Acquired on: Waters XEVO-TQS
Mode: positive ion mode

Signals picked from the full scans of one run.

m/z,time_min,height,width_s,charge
223.941,0.26,8.4e6,25,-
199.933,0.32,7.8e6,16,-
224.517,0.47,7.8e6,16,-
258.255,0.58,8.9e6,35,-
206.015,0.58,8.8e6,22,-
105.052,0.63,8.1e6,19,-
123.619,0.84,9.2e6,41,-
223.365,0.90,8.5e6,41,-
345.574,0.95,1.0e7,28,-
323.745,0.95,7.9e6,28,-
81.747,1.00,1.1e7,63,-
164.465,1.05,9.5e6,25,-
348.071,1.05,8.3e6,32,-
259.727,1.05,8.2e6,32,-
349.863,1.11,8.1e6,35,-
251.725,1.16,9.4e6,51,-
251.981,1.21,1.1e7,54,-
251.789,1.21,9.4e6,92,-
210.625,1.21,9.1e6,89,-
259.919,1.21,8.5e6,54,-
104.924,1.27,8.1e6,28,-
206.015,1.32,8.7e6,32,-
211.969,1.32,8.6e6,38,-
321.504,1.37,1.1e7,35,-
347.751,1.37,1.0e7,79,-
350.824,1.37,9.6e6,35,-
349.735,1.42,1.1e7,66,-
349.607,1.42,1.0e7,70,-
324.065,1.42,1.0e7,22,-
347.879,1.42,9.2e6,82,-
104.988,1.42,9.1e6,57,-
323.937,1.48,1.1e7,47,-
348.071,1.48,1.0e7,22,-
348.007,1.48,9.9e6,76,-
350.631,1.48,9.4e6,35,-
167.410,1.53,1.1e7,25,-
146.667,1.53,1.1e7,60,-
347.815,1.53,1.0e7,79,-
324.001,1.53,1.0e7,76,-
323.745,1.53,8.7e6,25,-
180.983,1.58,8.3e7,13,-
181.047,1.58,7.8e7,13,-
180.791,1.58,7.6e7,13,-
180.855,1.58,7.6e7,13,-
181.111,1.58,7.2e7,13,-
181.239,1.58,7.1e7,13,-
181.175,1.58,6.9e7,13,-
180.663,1.58,6.5e7,13,-
180.727,1.58,6.4e7,13,-
181.303,1.58,5.2e7,13,-
180.599,1.58,4.9e7,13,-
181.367,1.58,2.9e7,13,-
322.208,1.58,1.4e7,41,-
321.632,1.58,1.4e7,89,-
321.568,1.58,1.2e7,54,-
210.689,1.58,1.2e7,63,-
323.809,1.58,1.1e7,44,-
349.799,1.58,1.0e7,57,-
312.350,1.58,8.2e6,19,-
251.917,1.63,9.3e6,51,-
257.615,1.63,9.1e6,73,-
350.055,1.63,8.5e6,38,-
202.238,1.69,1.4e7,32,-
154.542,1.69,1.0e7,44,-
332.131,1.79,1.1e8,13,-
157.999,1.79,9.8e7,28,-
332.259,1.79,9.7e7,22,-
332.067,1.79,9.6e7,16,-
158.127,1.79,9.5e7,25,-
157.935,1.79,9.5e7,41,-
157.807,1.79,9.2e7,35,-
332.003,1.79,9.2e7,13,-
158.063,1.79,8.8e7,44,-
332.387,1.79,8.7e7,25,-
158.191,1.79,8.5e7,47,-
331.939,1.79,8.4e7,16,-
157.743,1.79,8.3e7,38,-
158.255,1.79,7.3e7,32,-
157.615,1.79,6.5e7,35,-
228.038,1.79,6.3e7,16,-
227.974,1.79,6.1e7,16,-
157.551,1.79,5.3e7,47,-
158.319,1.79,5.0e7,22,-
201.214,1.79,3.5e7,63,-
140.393,1.79,3.1e7,13,-
201.278,1.79,2.7e7,44,-
98.009,1.79,2.6e7,13,-
246.668,1.79,2.6e7,25,-
200.125,1.79,2.5e7,35,-
199.869,1.79,2.5e7,35,-
200.189,1.79,2.5e7,28,-
158.383,1.79,2.4e7,25,-
142.250,1.79,2.3e7,28,-
144.491,1.79,2.3e7,38,-
199.933,1.79,2.3e7,66,-
136.296,2.06,1.3e8,117,-
136.360,2.06,1.0e8,114,-
136.424,2.06,5.6e7,38,-
137.128,2.06,1.9e7,114,-
137.000,2.06,1.6e7,108,-
137.320,2.06,1.1e7,16,-
135.847,2.11,1.3e8,117,-
136.232,2.11,1.3e8,120,-
135.975,2.11,1.3e8,123,-
135.783,2.11,1.3e8,117,-
135.719,2.11,1.3e8,114,-
135.655,2.11,1.2e8,114,-
135.591,2.11,7.1e7,114,-
136.488,2.11,1.7e7,117,-
137.064,2.11,1.4e7,114,-
136.680,2.11,1.3e7,13,-
311.838,2.11,1.2e7,139,-
312.222,2.16,1.2e7,57,-
186.297,2.22,1.2e7,76,-
121.634,2.22,1.1e7,70,-
204.927,2.27,5.1e7,95,-
204.863,2.27,4.8e7,85,-
205.247,2.27,4.2e7,82,-
207.103,2.27,3.3e7,82,-
207.039,2.27,3.3e7,79,-
206.719,2.27,2.9e7,76,-
205.311,2.27,2.6e7,79,-
185.144,2.27,2.0e7,133,-
207.936,2.27,1.8e7,101,-
122.146,2.27,1.6e7,127,-
184.632,2.27,1.6e7,139,-
207.616,2.27,1.4e7,114,-
207.552,2.27,1.2e7,60,-
165.298,2.27,1.1e7,57,-
119.842,2.27,1.0e7,44,-
209.728,2.27,1.0e7,73,-
208.320,2.27,9.7e6,63,-
183.352,2.27,9.5e6,16,-
207.360,2.27,9.2e6,41,-
199.869,2.27,8.2e6,22,-
205.119,2.32,5.1e7,82,-
204.799,2.32,4.6e7,98,-
207.167,2.32,2.8e7,79,-
209.152,2.32,2.3e7,98,-
208.768,2.32,2.0e7,98,-
207.296,2.32,1.9e7,108,-
122.018,2.32,1.8e7,108,-
224.773,2.32,1.6e7,89,-
225.157,2.32,1.5e7,89,-
122.211,2.32,1.4e7,123,-
162.609,2.32,1.3e7,98,-
312.030,2.32,1.3e7,136,-
312.094,2.32,1.3e7,139,-
227.142,2.32,1.2e7,89,-
121.698,2.32,1.1e7,89,-
120.162,2.32,1.1e7,85,-
258.063,2.32,9.9e6,28,-
311.710,2.32,9.3e6,25,-
163.441,2.37,3.2e7,63,-
223.044,2.37,2.8e7,54,-
223.172,2.37,2.6e7,82,-
222.788,2.37,2.5e7,82,-
182.904,2.37,2.5e7,139,-
222.852,2.37,2.4e7,85,-
222.660,2.37,2.2e7,85,-
144.875,2.37,2.1e7,114,-
222.724,2.37,2.1e7,92,-
145.131,2.37,1.9e7,117,-
165.426,2.37,1.8e7,82,-
224.901,2.37,1.8e7,76,-
185.208,2.37,1.8e7,127,-
163.121,2.37,1.7e7,101,-
224.965,2.37,1.6e7,92,-
225.093,2.37,1.6e7,92,-
226.950,2.37,1.5e7,76,-
223.301,2.37,1.5e7,89,-
185.529,2.37,1.4e7,82,-
121.762,2.37,1.3e7,111,-
222.532,2.37,1.3e7,82,-
144.555,2.37,1.3e7,120,-
205.375,2.37,1.3e7,82,-
163.249,2.37,1.3e7,89,-
184.440,2.37,1.1e7,63,-
210.176,2.37,1.0e7,85,-
224.581,2.37,1.0e7,41,-
146.923,2.37,1.0e7,95,-
163.377,2.37,9.4e6,32,-
206.079,2.37,8.6e6,22,-
163.953,2.43,1.3e8,82,-
164.017,2.43,1.3e8,89,-
163.825,2.43,1.3e8,82,-
164.081,2.43,1.3e8,82,-
163.761,2.43,1.3e8,79,-
164.145,2.43,1.3e8,79,-
163.697,2.43,1.3e8,85,-
164.209,2.43,1.2e8,76,-
165.810,2.43,8.7e7,82,-
165.874,2.43,8.6e7,79,-
165.682,2.43,8.4e7,76,-
166.066,2.43,8.3e7,85,-
165.938,2.43,8.3e7,79,-
164.273,2.43,8.0e7,73,-
165.746,2.43,7.9e7,85,-
163.505,2.43,7.8e7,76,-
166.194,2.43,6.6e7,92,-
